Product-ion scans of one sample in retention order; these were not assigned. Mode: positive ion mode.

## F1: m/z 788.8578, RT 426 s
peaks = [
    (125.0006, 55),
    (184.0739, 1000),
    (185.0770, 462),
    (186.0784, 209),
    (786.0926, 106)
]

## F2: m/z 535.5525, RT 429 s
peaks = [
    (252.2708, 93),
    (253.2722, 78),
    (264.2697, 916),
    (265.2733, 1000),
    (282.2784, 122),
    (283.2837, 132),
    (505.5165, 67),
    (517.5151, 201)
]

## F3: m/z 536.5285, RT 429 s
peaks = [
    (253.2705, 45),
    (264.2692, 215),
    (265.2715, 360),
    (266.2738, 198),
    (281.0459, 26),
    (283.2830, 46),
    (284.2878, 36),
    (506.5189, 18),
    (518.5237, 58),
    (536.5319, 1000)
]

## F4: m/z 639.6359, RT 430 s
peaks = [
    (88.1130, 386),
    (263.2332, 16),
    (264.2631, 56),
    (264.2711, 16),
    (516.5020, 66),
    (534.5215, 175),
    (552.5280, 78),
    (552.5533, 23),
    (639.6382, 1000)
]

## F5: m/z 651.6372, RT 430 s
peaks = [
    (264.2700, 280),
    (516.5109, 75),
    (534.5220, 1000),
    (552.5351, 264),
    (651.6393, 206)
]

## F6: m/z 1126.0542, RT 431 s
peaks = [
    (574.5176, 1000),
    (805.5693, 65),
    (808.5648, 45),
    (809.5856, 48),
    (1126.0490, 725)
]

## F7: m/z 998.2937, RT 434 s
peaks = [
    (341.0131, 74),
    (353.0364, 77),
    (355.0737, 231),
    (371.1003, 187),
    (429.0790, 80),
    (445.1210, 163),
    (503.1113, 86),
    (834.5792, 103),
    (981.5796, 153),
    (998.2891, 1000)
]

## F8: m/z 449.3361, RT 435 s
peaks = [
    (59.0637, 651),
    (348.1909, 38),
    (449.3383, 1000)
]

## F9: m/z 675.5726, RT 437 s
peaks = [
    (59.0631, 1000),
    (59.0752, 209)
]

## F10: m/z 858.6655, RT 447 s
peaks = [
    (184.0737, 113),
    (800.6158, 1000),
    (858.6639, 212)
]

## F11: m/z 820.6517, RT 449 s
peaks = [
    (184.0733, 182),
    (679.5654, 83),
    (762.6001, 1000)
]

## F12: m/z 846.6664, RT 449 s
peaks = [
    (184.0735, 119),
    (788.6166, 1000),
    (846.6665, 226)
]

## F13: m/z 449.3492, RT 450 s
peaks = [
    (59.0639, 1000),
    (419.3115, 62)
]

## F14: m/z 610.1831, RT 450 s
peaks = [
    (147.0656, 31),
    (221.0853, 129),
    (266.9996, 140),
    (281.0520, 144),
    (339.2899, 32),
    (355.0710, 685),
    (400.9856, 83),
    (415.0374, 56),
    (575.5019, 89),
    (610.1849, 1000)
]

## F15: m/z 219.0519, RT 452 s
peaks = [
    (54.9883, 141),
    (98.9767, 1000),
    (159.0222, 60),
    (159.0364, 457),
    (159.0762, 53),
    (203.1378, 166)
]

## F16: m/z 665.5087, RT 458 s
peaks = [
    (439.2010, 12),
    (440.2011, 34),
    (441.2118, 26),
    (496.2709, 85),
    (497.2715, 116),
    (552.3362, 57),
    (553.3357, 117),
    (608.3972, 42),
    (609.3959, 137),
    (665.5084, 1000)
]

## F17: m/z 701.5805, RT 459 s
peaks = [
    (59.0651, 1000),
    (184.0715, 590),
    (303.2181, 236),
    (369.3560, 520),
    (581.5259, 326),
    (603.5095, 886),
    (616.5173, 224),
    (641.5019, 685)
]

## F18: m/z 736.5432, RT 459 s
peaks = [
    (74.0991, 153),
    (369.3538, 266),
    (439.3057, 310),
    (439.3355, 98),
    (463.3086, 756),
    (575.5070, 1000),
    (607.4009, 104),
    (663.4578, 97),
    (701.5662, 149),
    (719.5808, 126)
]

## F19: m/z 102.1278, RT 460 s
peaks = [
    (58.0689, 23),
    (60.0474, 233),
    (60.0843, 391),
    (102.1297, 1000)
]

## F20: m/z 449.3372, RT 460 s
peaks = [
    (59.0629, 567),
    (449.3409, 1000)
]

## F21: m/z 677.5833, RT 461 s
peaks = [
    (59.0628, 280),
    (383.3325, 31),
    (579.5356, 98),
    (677.5820, 1000)
]

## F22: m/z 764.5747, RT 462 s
peaks = [
    (102.1289, 211),
    (184.0728, 971),
    (185.0756, 228),
    (186.0787, 126),
    (577.5215, 120),
    (579.5329, 1000),
    (623.5012, 58),
    (623.5806, 51),
    (663.4452, 53),
    (705.5207, 102)
]

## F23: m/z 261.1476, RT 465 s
peaks = [
    (98.9766, 1000),
    (99.9777, 194),
    (139.9994, 398),
    (141.0148, 173),
    (159.0360, 383),
    (159.9996, 154),
    (160.0376, 123),
    (201.0711, 103),
    (201.0941, 241),
    (220.0833, 288)
]

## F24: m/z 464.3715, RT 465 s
peaks = [
    (74.0978, 494),
    (88.1163, 35),
    (297.1085, 129),
    (343.0197, 294),
    (429.0809, 483),
    (464.3739, 1000)
]

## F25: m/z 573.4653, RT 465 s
peaks = [
    (59.0635, 247),
    (556.3806, 48),
    (573.4610, 1000)
]

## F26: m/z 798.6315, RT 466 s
peaks = [
    (149.0242, 56),
    (184.0733, 115),
    (279.1616, 24),
    (391.2845, 213),
    (615.5192, 17),
    (657.5852, 37),
    (739.4572, 16),
    (739.5183, 22),
    (739.5487, 17),
    (798.6259, 1000)
]

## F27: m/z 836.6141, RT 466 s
peaks = [
    (146.9817, 9),
    (184.0723, 7),
    (631.5667, 19),
    (653.5498, 101),
    (777.5424, 156),
    (836.6177, 1000)
]

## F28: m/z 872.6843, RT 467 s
peaks = [
    (184.0738, 106),
    (814.6325, 1000),
    (872.6722, 399)
]

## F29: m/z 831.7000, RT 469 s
peaks = [
    (184.0716, 895),
    (446.3435, 224),
    (447.3473, 246),
    (648.5109, 316),
    (728.5330, 356),
    (732.5681, 210),
    (771.5406, 819),
    (773.5861, 219),
    (773.6238, 1000),
    (788.5624, 240)
]

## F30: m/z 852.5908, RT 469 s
peaks = [
    (162.9548, 51),
    (184.0749, 266),
    (669.5325, 54),
    (792.5714, 92),
    (793.5374, 1000),
    (794.5883, 52),
    (822.6505, 50)
]

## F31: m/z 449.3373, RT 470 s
peaks = [
    (59.0633, 685),
    (350.3468, 37),
    (449.3382, 1000)
]

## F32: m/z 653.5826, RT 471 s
peaks = [
    (59.0631, 281),
    (338.2683, 36),
    (533.4855, 23),
    (617.5173, 12),
    (653.5806, 1000)
]

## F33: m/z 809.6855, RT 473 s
peaks = [
    (626.5840, 531),
    (668.6066, 54),
    (750.5755, 1000)
]

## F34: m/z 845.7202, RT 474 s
peaks = [
    (184.0730, 268),
    (758.5698, 201),
    (786.5546, 50),
    (787.5952, 312),
    (787.6661, 1000),
    (845.7180, 143)
]

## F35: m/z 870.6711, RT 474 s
peaks = [
    (184.0740, 118),
    (642.5933, 153),
    (687.5692, 236),
    (751.5647, 94),
    (782.5980, 66),
    (783.6047, 216),
    (787.6210, 89),
    (810.6555, 720),
    (811.5565, 1000),
    (812.6142, 555)
]

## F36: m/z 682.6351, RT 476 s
peaks = [
    (88.0787, 42),
    (88.1140, 612),
    (496.2696, 42),
    (497.2733, 33),
    (553.3306, 44),
    (609.3980, 78),
    (664.6139, 32),
    (665.4601, 205),
    (665.5583, 28),
    (682.6301, 1000)
]

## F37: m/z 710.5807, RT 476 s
peaks = [
    (313.2800, 36),
    (336.1786, 37),
    (369.3513, 42),
    (404.3145, 29),
    (411.3096, 152),
    (437.3273, 298),
    (577.5201, 663),
    (710.5831, 1000)
]

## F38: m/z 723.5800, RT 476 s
peaks = [
    (417.3085, 64),
    (426.3232, 175),
    (450.3623, 27),
    (495.2612, 94),
    (551.3345, 104),
    (552.5003, 65),
    (604.5418, 135),
    (607.3936, 208),
    (663.4548, 584),
    (723.5846, 1000)
]

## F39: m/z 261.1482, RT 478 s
peaks = [
    (98.9773, 1000),
    (99.9803, 323),
    (140.9948, 83),
    (141.0055, 83),
    (141.0377, 179),
    (158.9996, 117),
    (159.0320, 175),
    (159.0412, 176),
    (160.0334, 250),
    (201.0420, 164)
]

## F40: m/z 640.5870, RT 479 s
peaks = [
    (339.2893, 139),
    (340.2926, 265),
    (341.2972, 189),
    (577.5204, 22),
    (605.5410, 538),
    (623.5444, 50),
    (640.5811, 1000)
]

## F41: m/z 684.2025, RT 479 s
peaks = [
    (147.0644, 16),
    (207.0326, 30),
    (221.0848, 60),
    (267.0001, 33),
    (281.0528, 35),
    (341.0197, 226),
    (355.0703, 122),
    (400.9861, 24),
    (429.0879, 327),
    (684.2032, 1000)
]

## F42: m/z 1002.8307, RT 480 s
peaks = [
    (149.0226, 172),
    (167.0354, 50),
    (261.1475, 51),
    (279.1560, 86),
    (313.2719, 113),
    (339.2877, 154),
    (391.2843, 1000),
    (577.5184, 895),
    (612.5541, 347),
    (967.7145, 62)
]

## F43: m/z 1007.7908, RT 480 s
peaks = [
    (413.2671, 678),
    (617.5112, 1000),
    (1007.7841, 566)
]

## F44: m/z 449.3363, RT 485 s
peaks = [
    (59.0631, 693),
    (350.3394, 42),
    (449.3385, 1000)
]

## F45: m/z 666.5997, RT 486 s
peaks = [
    (282.2808, 116),
    (337.2720, 154),
    (338.2813, 167),
    (340.2974, 171),
    (367.3203, 160),
    (368.3293, 160),
    (369.3363, 245),
    (631.5565, 1000),
    (648.6306, 645),
    (649.5617, 586)
]

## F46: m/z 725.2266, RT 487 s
peaks = [
    (59.0639, 140),
    (643.5071, 31),
    (643.5291, 313),
    (725.2220, 1000)
]

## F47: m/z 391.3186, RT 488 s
peaks = [
    (149.0235, 1000),
    (167.0343, 116),
    (279.1598, 66)
]

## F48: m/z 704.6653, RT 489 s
peaks = [
    (59.0633, 85),
    (88.1083, 56),
    (184.0722, 490),
    (308.1869, 59),
    (339.2897, 78),
    (414.2691, 69),
    (430.3678, 59),
    (589.5573, 68),
    (589.5728, 62),
    (704.6714, 1000)
]

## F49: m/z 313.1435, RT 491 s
peaks = [
    (65.0424, 53),
    (91.0561, 1000),
    (149.0229, 946),
    (205.0892, 407),
    (239.0668, 102),
    (296.1616, 85),
    (313.1411, 572)
]

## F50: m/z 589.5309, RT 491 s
peaks = [
    (58.8891, 82),
    (59.0636, 1000)
]

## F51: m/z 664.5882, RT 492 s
peaks = [
    (337.2753, 166),
    (339.2906, 558),
    (365.3062, 147),
    (367.3211, 172),
    (496.2710, 42),
    (552.3281, 53),
    (608.3906, 55),
    (629.5468, 1000),
    (647.5560, 199),
    (664.5795, 966)
]

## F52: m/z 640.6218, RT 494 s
peaks = [
    (250.1791, 45),
    (282.2769, 71),
    (313.2674, 47),
    (339.2887, 289),
    (341.3059, 313),
    (367.3394, 40),
    (605.5489, 765),
    (622.6104, 338),
    (623.5786, 41),
    (640.6165, 1000)
]

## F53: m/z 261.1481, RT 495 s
peaks = [
    (98.9762, 1000),
    (99.9798, 378),
    (141.0387, 293),
    (158.9931, 418),
    (159.0313, 415),
    (160.0035, 217),
    (160.0325, 200),
    (160.0444, 150),
    (201.0630, 224),
    (243.1148, 123)
]

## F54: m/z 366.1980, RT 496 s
peaks = [
    (88.1135, 376),
    (201.0428, 113),
    (279.0926, 1000),
    (366.1961, 275)
]

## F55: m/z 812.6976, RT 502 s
peaks = [
    (184.0733, 467),
    (264.2685, 198),
    (614.6221, 100),
    (629.5424, 66),
    (632.6353, 334),
    (671.6263, 162),
    (753.5372, 71),
    (794.6838, 1000)
]

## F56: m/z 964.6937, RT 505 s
peaks = [
    (757.5504, 638),
    (794.5867, 363),
    (806.5995, 366),
    (820.6086, 295),
    (837.6889, 298),
    (846.6164, 1000),
    (860.6696, 605),
    (904.6909, 698),
    (922.6226, 626),
    (947.6534, 317)
]

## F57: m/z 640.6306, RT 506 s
peaks = [
    (339.2905, 530),
    (341.3063, 542),
    (605.5512, 1000),
    (623.5625, 83)
]

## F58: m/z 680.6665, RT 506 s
peaks = [
    (59.0626, 112),
    (439.2081, 24),
    (495.2647, 57),
    (551.3286, 66),
    (604.6070, 43),
    (607.3969, 73),
    (663.4546, 293),
    (680.6647, 1000)
]

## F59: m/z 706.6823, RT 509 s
peaks = [
    (59.0642, 72),
    (184.0757, 16),
    (319.2124, 8),
    (336.2175, 29),
    (337.2232, 6),
    (409.3458, 14),
    (565.5553, 22),
    (630.6332, 40),
    (671.6736, 12),
    (706.6750, 1000)
]

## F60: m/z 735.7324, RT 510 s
peaks = [
    (88.1139, 376),
    (184.0720, 119),
    (563.4365, 83),
    (575.4412, 132),
    (575.4767, 96),
    (618.6168, 155),
    (630.6229, 348),
    (718.5646, 94),
    (718.7225, 174),
    (735.7239, 1000)
]

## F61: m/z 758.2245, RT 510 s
peaks = [
    (147.0663, 20),
    (184.0733, 52),
    (221.0843, 39),
    (281.0506, 202),
    (341.0187, 97),
    (355.0680, 70),
    (415.0356, 49),
    (429.0875, 104),
    (503.1089, 142),
    (758.2220, 1000)
]

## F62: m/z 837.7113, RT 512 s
peaks = [
    (654.6143, 523),
    (778.6079, 1000)
]

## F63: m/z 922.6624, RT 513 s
peaks = [
    (654.6185, 87),
    (778.6110, 193),
    (837.6783, 786),
    (922.6612, 1000)
]

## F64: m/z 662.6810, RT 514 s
peaks = [
    (88.1133, 901),
    (100.1174, 108),
    (102.1301, 109),
    (243.0833, 98),
    (264.2701, 156),
    (430.3747, 149),
    (440.3802, 245),
    (644.6378, 1000),
    (645.5538, 205),
    (645.6542, 91)
]

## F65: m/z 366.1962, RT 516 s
peaks = [
    (88.1130, 284),
    (201.0482, 190),
    (279.0940, 1000),
    (283.1533, 69),
    (324.1922, 41),
    (366.1958, 218)
]

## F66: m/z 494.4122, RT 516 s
peaks = [
    (88.1152, 144),
    (102.1272, 853),
    (103.1304, 430),
    (104.1098, 57),
    (104.1380, 64),
    (364.1754, 42),
    (393.2884, 183),
    (477.2607, 49),
    (477.5045, 89),
    (494.4132, 1000)
]

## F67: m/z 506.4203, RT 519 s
peaks = [
    (88.1143, 1000),
    (102.1304, 52),
    (116.1101, 129),
    (116.1449, 854),
    (184.0778, 69),
    (453.2094, 145),
    (471.2301, 222),
    (476.3111, 251),
    (476.8035, 65),
    (488.3038, 151)
]

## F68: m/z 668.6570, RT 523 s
peaks = [
    (313.2758, 24),
    (339.2887, 71),
    (367.3212, 27),
    (369.3394, 64),
    (395.3559, 21),
    (632.6286, 38),
    (633.5819, 212),
    (650.6379, 251),
    (651.6222, 26),
    (668.6497, 1000)
]

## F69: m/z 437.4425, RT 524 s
peaks = [
    (88.1133, 459),
    (149.0255, 531),
    (150.0261, 294),
    (167.0350, 131),
    (280.1561, 42),
    (350.3503, 213),
    (377.2946, 49),
    (392.2861, 1000),
    (402.3006, 76)
]

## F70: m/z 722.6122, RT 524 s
peaks = [
    (59.0620, 60),
    (149.1311, 54),
    (369.3496, 1000),
    (370.3561, 111),
    (581.5129, 106),
    (581.5472, 188),
    (607.5699, 74),
    (687.5565, 216),
    (705.5026, 623),
    (705.5807, 87)
]

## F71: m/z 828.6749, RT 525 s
peaks = [
    (184.0729, 131),
    (352.1375, 6),
    (467.3882, 6),
    (578.5310, 11),
    (597.4688, 16),
    (645.4757, 22),
    (687.6276, 6),
    (769.4750, 46),
    (793.6693, 8),
    (828.6770, 1000)
]

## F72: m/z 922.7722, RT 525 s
peaks = [
    (577.5178, 167),
    (589.4822, 67),
    (615.4960, 98),
    (654.6171, 27),
    (747.6171, 36),
    (778.6016, 73),
    (837.6790, 277),
    (862.5527, 22),
    (871.7397, 88),
    (922.7651, 1000)
]

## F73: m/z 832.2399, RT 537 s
peaks = [
    (221.0845, 58),
    (266.9997, 19),
    (281.0518, 104),
    (341.0182, 42),
    (355.0705, 303),
    (415.0365, 39),
    (429.0895, 54),
    (503.1063, 51),
    (577.1255, 24),
    (832.2393, 1000)
]

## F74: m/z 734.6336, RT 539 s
peaks = [
    (88.1140, 86),
    (184.0725, 449),
    (356.9728, 112),
    (435.3438, 206),
    (437.3680, 206),
    (489.4050, 92),
    (545.4799, 89),
    (601.5139, 135),
    (717.6616, 228),
    (734.6233, 1000)
]

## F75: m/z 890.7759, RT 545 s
peaks = [
    (573.4890, 196),
    (575.5037, 362),
    (577.5180, 77),
    (599.5017, 171),
    (601.5170, 167),
    (808.5826, 51),
    (837.7323, 71),
    (855.7419, 1000),
    (873.7577, 80),
    (890.7713, 828)
]

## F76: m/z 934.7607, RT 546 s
peaks = [
    (575.5013, 810),
    (589.4849, 151),
    (605.5486, 157),
    (615.5038, 155),
    (661.4849, 419),
    (808.6151, 296),
    (848.6541, 179),
    (899.7562, 183),
    (916.7061, 397),
    (917.7275, 1000)
]

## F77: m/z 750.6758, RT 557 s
peaks = [
    (88.1137, 884),
    (477.4037, 36),
    (491.4008, 49),
    (575.5103, 40),
    (715.5538, 45),
    (715.5895, 45),
    (733.7797, 45),
    (748.1588, 46),
    (750.6710, 1000)
]

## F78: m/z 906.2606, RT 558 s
peaks = [
    (207.0325, 17),
    (221.0842, 48),
    (281.0507, 61),
    (341.0180, 74),
    (355.0702, 167),
    (415.0374, 17),
    (429.0888, 240),
    (503.1069, 23),
    (889.2321, 19),
    (906.2582, 1000)
]

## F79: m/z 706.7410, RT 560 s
peaks = [
    (88.1134, 399),
    (367.3351, 157),
    (629.5483, 152),
    (671.5836, 103),
    (671.6339, 80),
    (689.6061, 65),
    (689.6337, 57),
    (689.6581, 78),
    (689.7016, 322),
    (706.7439, 1000)
]

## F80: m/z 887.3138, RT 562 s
peaks = [
    (59.0638, 87),
    (184.0734, 61),
    (575.4886, 87),
    (576.5099, 70),
    (589.4771, 80),
    (602.5306, 99),
    (786.5941, 250),
    (869.7139, 84),
    (870.7217, 282),
    (887.3158, 1000)
]

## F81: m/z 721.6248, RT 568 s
peaks = [
    (59.0642, 67),
    (451.2188, 35),
    (579.5469, 10),
    (580.5399, 174),
    (704.7134, 20),
    (704.7453, 11),
    (719.3582, 15),
    (721.6201, 1000)
]

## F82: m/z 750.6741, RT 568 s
peaks = [
    (88.1132, 293),
    (453.3907, 21),
    (477.3990, 29),
    (507.4168, 14),
    (507.4427, 14),
    (549.4840, 28),
    (577.5175, 14),
    (715.5739, 13),
    (715.6107, 21),
    (750.6721, 1000)
]

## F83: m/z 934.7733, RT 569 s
peaks = [
    (88.1127, 130),
    (599.5020, 240),
    (601.5225, 184),
    (605.5508, 1000),
    (615.5029, 505),
    (617.5156, 501),
    (799.6952, 152),
    (883.7757, 626),
    (899.7693, 625),
    (916.8011, 243)
]

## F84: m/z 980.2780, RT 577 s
peaks = [
    (221.0845, 44),
    (281.0520, 103),
    (341.0186, 59),
    (355.0712, 106),
    (415.0368, 29),
    (429.0900, 155),
    (503.1088, 127),
    (963.2560, 25),
    (963.7286, 64),
    (980.2790, 1000)
]

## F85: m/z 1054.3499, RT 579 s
peaks = [
    (88.1134, 167),
    (221.0838, 64),
    (295.0878, 98),
    (355.0742, 121),
    (971.7158, 355),
    (972.6938, 1000),
    (972.7173, 587),
    (972.7463, 108),
    (1054.3428, 998)
]

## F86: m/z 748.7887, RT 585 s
peaks = [
    (88.1141, 417),
    (102.1270, 73),
    (184.0704, 67),
    (369.3649, 48),
    (731.5963, 51),
    (731.6822, 68),
    (731.7172, 76),
    (731.7535, 405),
    (731.7791, 172),
    (748.7858, 1000)
]

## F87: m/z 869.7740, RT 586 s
peaks = [
    (571.4713, 484),
    (572.4747, 874),
    (573.4869, 433),
    (574.4902, 847),
    (576.5076, 104),
    (597.4866, 391),
    (598.4901, 824),
    (600.5043, 220),
    (834.7026, 136),
    (852.7160, 1000)
]

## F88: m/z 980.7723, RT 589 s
peaks = [
    (291.2375, 27),
    (355.0671, 15),
    (504.1122, 25),
    (635.4987, 165),
    (647.4907, 22),
    (695.4943, 15),
    (898.6945, 118),
    (963.6860, 53),
    (963.7303, 215),
    (980.7670, 1000)
]

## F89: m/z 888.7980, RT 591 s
peaks = [
    (88.1137, 169),
    (573.4803, 23),
    (575.5059, 24),
    (577.5229, 30),
    (601.5092, 64),
    (601.5299, 27),
    (603.5270, 28),
    (787.6111, 38),
    (871.7396, 20),
    (888.7935, 1000)
]

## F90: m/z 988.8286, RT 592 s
peaks = [
    (88.1138, 122),
    (821.5140, 5),
    (953.6088, 9),
    (988.8286, 1000)
]

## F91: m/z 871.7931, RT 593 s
peaks = [
    (572.4747, 142),
    (573.4874, 539),
    (574.4907, 1000),
    (575.5015, 204),
    (576.5054, 407),
    (597.4831, 177),
    (598.4906, 304),
    (599.5024, 273),
    (600.5062, 633),
    (854.7287, 713)
]

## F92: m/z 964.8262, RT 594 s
peaks = [
    (88.1138, 137),
    (575.5050, 22),
    (603.5358, 8),
    (605.5405, 7),
    (656.4910, 6),
    (911.7026, 7),
    (947.7580, 6),
    (947.8093, 6),
    (961.7607, 7),
    (964.8268, 1000)
]

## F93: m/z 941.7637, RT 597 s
peaks = [
    (88.1140, 1000),
    (89.1171, 97)
]

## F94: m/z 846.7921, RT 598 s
peaks = [
    (547.4695, 416),
    (548.4754, 431),
    (549.4841, 884),
    (550.4901, 405),
    (551.4936, 400),
    (572.4741, 422),
    (573.4837, 941),
    (575.4995, 1000),
    (601.5121, 411),
    (829.7172, 631)
]

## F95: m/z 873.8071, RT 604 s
peaks = [
    (573.4858, 174),
    (574.4900, 317),
    (575.5010, 538),
    (576.5051, 1000),
    (578.5178, 146),
    (599.5007, 327),
    (600.5053, 617),
    (601.5184, 137),
    (602.5193, 333),
    (856.7415, 515)
]

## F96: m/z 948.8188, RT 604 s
peaks = [
    (600.5043, 54),
    (601.5164, 439),
    (602.5213, 1000),
    (603.5239, 957),
    (647.5020, 65),
    (648.5053, 247),
    (649.5106, 378),
    (650.5193, 182),
    (651.5256, 293),
    (931.7636, 453)
]

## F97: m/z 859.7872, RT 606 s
peaks = [
    (560.4755, 289),
    (561.4869, 535),
    (562.4905, 1000),
    (564.5052, 374),
    (574.4898, 316),
    (576.5060, 300),
    (586.4911, 449),
    (600.5058, 633),
    (602.5209, 325),
    (842.7279, 736)
]

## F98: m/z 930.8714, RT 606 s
peaks = [
    (88.1143, 46),
    (100.1140, 53),
    (102.1290, 1000),
    (601.5090, 56),
    (602.5238, 116),
    (927.8444, 43)
]

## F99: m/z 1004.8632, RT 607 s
peaks = [
    (88.1139, 16),
    (100.1138, 28),
    (102.1281, 108),
    (638.4943, 5),
    (1001.6581, 9),
    (1004.8556, 1000)
]

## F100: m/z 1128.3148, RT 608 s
peaks = [
    (221.0842, 29),
    (281.0508, 43),
    (295.1010, 16),
    (341.0179, 25),
    (355.0688, 101),
    (415.0348, 13),
    (429.0877, 107),
    (503.1063, 33),
    (1111.2860, 29),
    (1128.3103, 1000)
]

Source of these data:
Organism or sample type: Mus musculus
Genotype: db/m
Material: plasma
Health: control
Enos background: +/+
Data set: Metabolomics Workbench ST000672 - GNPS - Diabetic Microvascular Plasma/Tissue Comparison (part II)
